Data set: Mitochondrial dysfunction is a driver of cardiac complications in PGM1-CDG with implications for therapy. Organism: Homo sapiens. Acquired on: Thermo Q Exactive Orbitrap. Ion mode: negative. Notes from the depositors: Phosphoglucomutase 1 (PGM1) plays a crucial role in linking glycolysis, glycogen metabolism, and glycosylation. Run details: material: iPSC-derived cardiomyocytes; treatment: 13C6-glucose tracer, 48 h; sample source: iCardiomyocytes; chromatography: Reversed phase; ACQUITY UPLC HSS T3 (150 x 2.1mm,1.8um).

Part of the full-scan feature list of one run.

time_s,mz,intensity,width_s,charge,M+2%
676,212.075,9.3e6,18,-,-
676,169.012,9.0e6,25,-,-
676,132.924,4.1e6,16,-,-
676,119.035,6.0e6,17,-,-
676,170.911,5.1e5,217,-,-
677,130.944,1.4e7,10,-,-
677,100.934,6.7e6,5,-,-
677,158.893,7.1e5,12,-,-
677,246.135,4.6e5,125,-,-
678,96.970,1.0e7,5,-,-
680,96.970,1.0e7,2,-,-
680,100.934,6.6e6,3,-,-
681,390.231,6.0e5,57,-,-
684,87.045,9.7e6,5,-,-
686,130.944,1.3e7,3,-,-
686,103.040,1.7e7,8,-,-
687,204.088,1.9e6,36,-,-
687,159.122,4.9e5,208,-,-
687,87.045,1.1e7,3,-,-
691,101.025,1.1e7,2,-,-
692,130.944,1.5e7,5,-,-
692,155.002,9.0e6,4,-,-
694,87.045,1.4e7,3,-,-
694,100.934,6.9e6,8,-,-
694,234.135,2.0e6,175,-,-
695,101.025,1.2e7,3,-,-
695,212.075,9.8e6,10,-,-
695,132.924,4.5e6,8,-,-
697,133.051,1.3e6,106,-,-
698,155.002,8.9e6,9,-,-
698,153.020,7.7e5,33,-,-
701,103.040,1.3e7,2,-,-
702,172.958,3.3e6,196,-,-
703,101.025,1.6e7,6,-,-
704,100.934,7.5e6,9,-,-
704,132.924,4.6e6,13,-,-
704,116.921,4.4e6,17,-,-
704,99.926,2.9e6,275,-,-
704,156.067,1.8e6,45,-,-
704,158.893,7.1e5,97,-,-
704,166.087,4.7e5,53,-,-
704,130.944,1.6e7,45,-,-
705,195.044,2.8e6,15,-,-
705,232.979,7.0e5,190,-,-
705,119.035,6.0e6,36,-,-
705,192.034,5.5e5,13,-,-
711,184.062,5.9e5,78,-,-
712,155.002,8.7e6,5,-,-
713,103.040,1.2e7,6,-,-
716,103.040,1.1e7,2,-,-
716,233.103,5.0e5,74,-,-
716,211.023,5.1e5,41,-,-
721,155.002,8.5e6,20,-,-
721,200.166,1.5e6,99,-,-
723,300.106,6.7e5,17,-,-
723,118.041,2.0e6,12,-,-
724,100.934,6.9e6,10,-,-
730,100.934,7.3e6,7,-,-
734,171.066,1.3e6,38,-,-
734,346.055,7.9e5,17,-,-
734,351.072,7.0e5,13,1,-
735,100.934,7.3e6,3,-,-
737,145.051,1.6e6,55,-,-
738,87.009,1.5e7,16,-,-
738,119.035,5.4e6,9,-,-
738,100.934,7.1e6,9,-,-
738,132.924,4.6e6,14,-,-
738,99.045,3.5e6,15,1,-
740,219.143,1.1e6,197,-,-
742,212.075,1.6e7,47,-,-
742,155.002,8.2e6,5,-,-
742,103.040,8.1e6,108,-,-
742,158.119,5.5e6,148,-,-
742,132.924,5.0e6,18,-,-
742,172.098,4.6e6,147,-,-
742,116.921,4.4e6,117,-,-
742,183.028,3.7e6,53,-,-
742,99.045,3.6e6,16,-,-
742,114.093,3.2e6,63,1,-
742,147.066,2.6e6,70,1,-
742,188.093,1.3e6,25,-,-
742,141.056,1.1e6,44,-,-
742,162.020,8.6e5,257,-,-
742,136.041,8.5e5,303,-,-
742,227.041,7.9e5,116,-,-
742,187.061,6.9e5,63,-,-
742,189.077,6.5e5,79,-,-
742,168.067,6.5e5,136,-,-
742,174.908,6.1e5,220,-,-
742,133.924,5.7e5,212,-,-
742,147.030,5.5e5,12,-,-
743,218.140,9.8e6,196,-,-
743,122.061,6.9e5,202,-,-
743,118.030,6.8e5,914,-,-
743,113.025,6.4e5,157,-,-
743,87.043,5.9e5,2,-,-
745,130.944,1.4e7,8,-,-
745,202.072,6.9e5,37,-,-
747,119.035,5.0e6,5,-,-
747,195.044,5.0e5,13,-,-
752,87.009,1.1e7,2,-,-
752,119.035,5.3e6,7,-,-
753,204.981,1.6e6,16,1,-
755,178.051,2.7e6,16,-,-
755,147.030,4.9e5,13,-,-
756,212.075,1.5e7,13,-,-
756,180.058,1.6e6,15,-,-
756,87.009,9.8e6,6,-,-
756,157.901,4.6e6,8,-,-
757,141.056,8.5e5,9,-,-
758,119.035,4.8e6,9,-,-
758,212.075,1.5e7,5,-,-
759,157.901,5.1e6,8,-,-
759,158.901,6.7e5,11,-,-
762,181.051,1.1e6,17,1,-
763,130.944,1.2e7,12,-,-
763,155.002,7.0e6,12,-,-
766,101.025,1.5e7,10,-,-
766,130.944,1.3e7,6,-,-
766,100.934,6.3e6,127,-,-
768,119.035,4.7e6,5,-,-
770,246.171,4.9e5,78,-,-
770,155.002,7.5e6,6,-,-
773,157.051,4.9e5,97,-,-
773,130.944,1.3e7,5,-,-
773,155.002,7.7e6,9,-,-
773,144.067,1.3e6,33,-,-
777,130.944,1.3e7,4,-,-
777,132.924,4.3e6,45,-,-
777,129.056,2.6e6,59,-,-
777,108.996,1.5e6,148,-,-
777,169.018,1.4e6,218,-,-
780,154.088,4.0e6,64,-,-
780,89.050,7.7e5,44,-,-
780,159.066,6.6e5,116,-,-
780,176.039,6.4e5,15,-,-
780,112.986,3.7e6,10,-,-
780,186.077,5.5e5,130,-,-
782,122.025,3.1e6,21,-,-
782,130.944,1.2e7,21,-,-
782,119.035,6.0e6,12,-,-
782,121.030,3.4e6,21,-,-
782,94.981,2.9e6,218,-,-
782,103.004,1.8e6,25,-,-
785,169.048,3.8e6,25,-,-
785,158.893,4.8e5,6,-,-
785,242.140,5.9e5,99,1,-
787,117.019,1.2e7,9,-,-
787,155.002,7.5e6,16,-,-
787,158.082,2.1e6,31,-,-
790,186.974,6.7e5,163,-,-
791,112.986,1.2e7,10,-,-
792,99.007,6.6e5,145,-,-
793,119.035,5.4e6,13,-,-
794,112.986,1.3e7,8,-,-
795,147.030,2.8e6,17,-,-
795,127.040,1.2e6,75,1,-
797,119.026,1.1e7,14,-,-
797,133.014,7.0e6,13,-,-
797,120.029,4.5e6,13,-,-
797,145.087,2.8e6,16,-,-
797,121.033,2.8e6,13,-,-
797,73.030,1.5e6,40,-,-
798,199.023,5.7e5,25,-,-
799,243.081,7.8e5,12,-,-
800,133.014,7.4e6,2,-,-
801,130.944,1.2e7,2,-,-
801,155.002,7.1e6,84,-,-
801,115.040,5.3e6,23,-,-
802,150.056,9.9e5,226,-,-
802,261.073,1.0e6,20,1,18
804,133.014,1.1e7,4,-,-
804,132.924,3.3e6,54,-,-
806,147.030,5.8e6,12,-,-
806,247.057,2.2e6,16,-,-
806,275.088,4.7e5,18,-,-
808,133.014,1.5e7,5,-,-
809,122.025,3.3e6,54,-,-
810,112.986,9.3e6,9,-,-
810,115.040,8.5e6,9,-,-
810,121.030,3.0e6,82,-,-
810,94.030,2.4e6,577,-,-
810,141.056,1.1e6,7,-,-
811,258.207,6.1e5,39,-,-
811,112.986,1.1e7,2,-,-
811,119.035,4.7e6,5,-,-
812,196.013,8.7e5,17,-,-
813,115.040,1.1e7,3,-,-
814,112.986,1.3e7,13,1,-
814,141.056,1.3e6,5,1,-
814,232.010,1.1e6,19,-,-
814,210.029,5.5e6,17,1,21
814,212.911,8.8e5,19,-,-
815,147.030,1.2e7,9,-,-
815,175.036,5.2e5,13,-,-
815,421.064,5.7e5,11,-,-
816,115.040,1.5e7,5,-,-
816,115.004,2.3e6,8,-,-
816,236.023,5.8e5,14,-,-
818,130.944,1.1e7,56,-,-
818,117.019,9.1e6,6,-,-
818,87.009,8.1e6,70,-,-
818,192.061,1.0e6,16,-,-
818,190.054,1.7e6,15,-,-
818,274.166,7.6e5,72,-,-
819,116.929,1.5e7,5,-,-
819,115.004,4.0e6,3,-,-
820,136.024,4.4e6,2,-,-
820,119.035,5.0e6,8,-,-
821,228.197,4.7e5,39,-,-
822,137.028,4.2e6,3,-,-
822,136.024,1.4e7,3,-,-
823,117.010,1.4e6,3,-,-
825,131.035,2.7e6,33,1,-
825,143.072,1.7e6,92,-,-
825,71.014,5.8e5,9,-,-
827,115.004,1.1e7,6,-,-
828,236.999,5.2e5,16,-,-
829,137.028,1.0e7,9,1,-
829,117.011,2.6e6,15,-,-
829,215.017,1.4e6,20,1,22
830,115.921,1.7e7,3,-,-
830,176.048,3.5e6,2,-,-
830,119.017,6.2e5,16,-,-
830,115.004,1.3e7,5,-,-
830,118.014,1.9e6,16,-,-
831,163.052,2.5e6,13,1,-
832,174.041,1.1e7,3,-,-
832,165.059,2.3e6,13,-,-
832,167.066,7.1e5,13,-,-
832,71.014,6.9e5,5,-,-
833,212.075,1.5e7,3,-,-
833,115.004,1.2e7,4,1,-
833,177.051,5.8e6,2,-,-
833,161.046,2.2e6,34,-,-
833,152.047,4.9e5,14,-,-
834,149.037,3.4e6,14,-,-
834,179.058,3.2e6,3,-,-
834,232.939,2.3e6,20,1,-
834,151.043,1.3e6,12,-,-
834,150.040,9.4e5,14,-,-
835,119.035,5.9e6,45,-,-
835,180.061,1.5e6,3,-,-
836,212.075,1.7e7,3,-,-
836,141.017,1.7e7,3,-,-
836,163.025,9.0e5,39,-,-
836,229.033,5.9e5,24,-,-
837,129.020,9.3e6,26,1,-
837,71.014,6.9e5,5,-,-
837,179.035,4.7e5,29,-,-
837,176.051,5.0e5,16,-,-
839,179.058,1.0e7,5,-,-
839,246.955,8.4e5,21,-,-
839,174.037,7.7e5,5,-,-
839,176.043,6.4e5,3,-,-
839,196.023,5.0e5,17,-,-
840,212.075,1.7e7,8,-,-
840,190.063,2.2e6,3,-,-
841,174.037,1.1e6,7,1,-
841,258.050,9.5e5,16,-,-
842,571.069,4.7e6,18,1,14
842,132.058,4.6e6,16,-,-
842,570.066,3.2e6,21,-,-
842,565.049,2.5e6,19,1,8
842,131.054,1.6e6,16,-,-
842,256.044,1.3e6,17,1,-
842,156.030,6.2e5,16,-,-
843,179.058,1.6e7,13,-,-
843,130.051,6.5e6,17,-,-
843,188.057,5.7e6,5,-,-
843,576.086,5.2e6,20,1,21
843,273.966,3.2e6,14,1,-
843,275.972,2.5e6,13,1,28
843,114.020,1.9e6,17,-,-
843,575.082,8.5e5,21,-,-
843,112.041,8.2e5,18,-,-
843,175.038,5.9e5,16,-,-
843,71.014,5.0e5,7,-,-
843,158.037,4.9e5,14,-,-
843,180.061,4.6e6,16,1,-
844,134.065,7.8e5,13,-,-
844,276.976,6.0e5,14,-,-
844,174.046,5.2e5,7,-,-
844,274.969,4.9e5,13,-,-
845,88.041,1.2e6,15,-,-
845,145.014,1.6e7,5,-,-
845,192.070,1.6e6,6,-,-
847,212.075,1.6e7,3,-,-
847,617.112,6.2e6,20,1,-
847,612.095,5.9e6,20,1,-
847,190.063,5.6e6,16,1,-
847,619.119,5.5e6,20,1,17
847,614.102,4.4e6,20,1,-
847,611.092,2.2e6,21,-,-
847,606.075,1.6e6,20,1,21
847,616.108,1.3e6,20,-,-
847,193.073,6.3e5,13,-,-
849,116.929,1.3e7,4,-,-
849,188.057,9.6e6,8,-,-
849,192.070,2.1e6,10,-,-
852,244.939,4.4e6,9,-,-
852,197.043,3.4e6,16,-,-
852,189.060,1.2e6,18,-,-
852,101.025,1.6e7,9,-,-
854,176.039,1.2e6,13,-,-
855,116.929,1.6e7,5,-,-
855,166.996,4.4e6,7,-,-
856,101.025,1.6e7,2,-,-
856,176.046,6.2e5,3,-,-
857,254.103,7.9e5,18,-,-
857,150.031,1.1e6,14,-,-
858,149.028,2.2e6,14,-,-
858,148.025,1.8e6,9,-,-
858,136.077,6.4e5,152,-,-
859,149.009,1.3e6,29,-,-
859,283.043,6.9e5,16,-,-
859,355.947,4.9e5,21,-,-
860,244.939,5.0e6,19,-,-
861,148.025,1.4e6,8,-,-
861,227.017,8.9e5,20,-,-
861,245.940,5.2e5,27,-,-
862,116.929,1.6e7,3,-,-
862,200.950,1.7e6,27,-,-
862,313.017,1.2e6,10,1,-
862,221.077,1.1e6,13,1,-
862,166.996,6.8e6,14,1,-
862,248.999,6.5e5,17,-,-
863,118.999,1.5e6,31,-,-
863,143.035,7.4e5,22,-,-
864,116.929,1.6e7,7,-,-
864,129.056,2.6e6,48,-,-
864,189.077,6.2e5,27,-,-
864,130.087,4.7e5,75,-,-
866,101.025,1.6e7,3,-,-
868,96.960,1.0e7,3,-,-
870,264.963,6.1e5,12,-,-
870,116.929,1.7e7,8,-,-
870,243.051,7.0e5,13,-,-
872,341.018,6.4e5,12,-,-
873,116.929,1.5e7,3,-,-
873,159.030,2.2e6,20,1,-
874,130.944,1.0e7,8,-,-
875,173.009,1.1e6,21,-,-
876,158.119,3.9e6,28,-,-
876,200.859,7.0e5,44,-,-
877,145.051,2.3e6,42,1,-
877,201.077,6.3e5,30,-,-
879,116.929,1.6e7,7,-,-
880,130.944,9.9e6,7,-,-
880,122.025,2.7e6,50,-,-
880,171.066,1.2e6,42,-,-
881,131.072,1.4e6,43,-,-
881,119.035,5.2e6,35,-,-
882,127.077,3.8e6,31,-,-
882,147.030,2.8e6,2,-,-
882,300.075,5.0e5,17,-,-
882,196.885,2.8e6,13,-,-
883,155.072,6.1e6,16,-,-
883,88.988,5.1e6,10,-,-
883,98.956,4.1e6,9,-,-
883,111.082,3.2e6,12,-,-
883,259.839,3.1e6,6,-,-
883,187.996,2.7e6,4,-,-
884,133.014,9.5e6,4,-,-
885,259.839,3.3e6,6,-,-
885,97.960,7.2e5,13,-,-
885,314.876,6.2e5,12,-,-
885,145.014,7.6e6,5,-,-
885,216.909,4.3e6,21,-,-
885,115.004,3.3e6,9,-,-
885,196.885,3.2e6,12,-,-
885,196.923,1.8e6,12,-,-
885,178.963,1.2e6,24,-,-
885,159.066,1.1e6,85,-,-
885,174.938,5.9e5,17,-,-
885,332.190,5.5e5,28,1,-
885,187.061,5.5e5,45,-,-
885,200.945,5.2e5,32,-,-
885,179.883,5.1e5,14,-,-
886,141.017,1.5e7,3,-,-
886,147.030,2.9e6,5,-,-
886,118.942,7.1e5,26,-,-
888,88.988,7.3e6,20,-,-
888,141.056,1.6e6,36,1,-
889,133.014,1.1e7,5,-,-
890,115.040,1.1e7,2,-,-
890,285.963,2.4e6,12,-,-
891,141.017,1.7e7,6,-,-
891,187.996,6.8e6,16,-,-
891,184.986,7.3e5,17,-,-
892,153.056,4.3e6,24,-,-
892,205.035,3.0e6,23,1,-
892,116.983,1.7e6,29,-,-
892,109.066,6.0e5,25,-,-
893,287.921,8.3e5,14,-,-
893,269.968,5.7e5,13,-,-
895,214.181,4.8e6,71,1,-
895,96.970,3.1e6,111,-,-
895,172.001,2.0e6,14,-,-
895,113.061,1.2e6,37,-,-
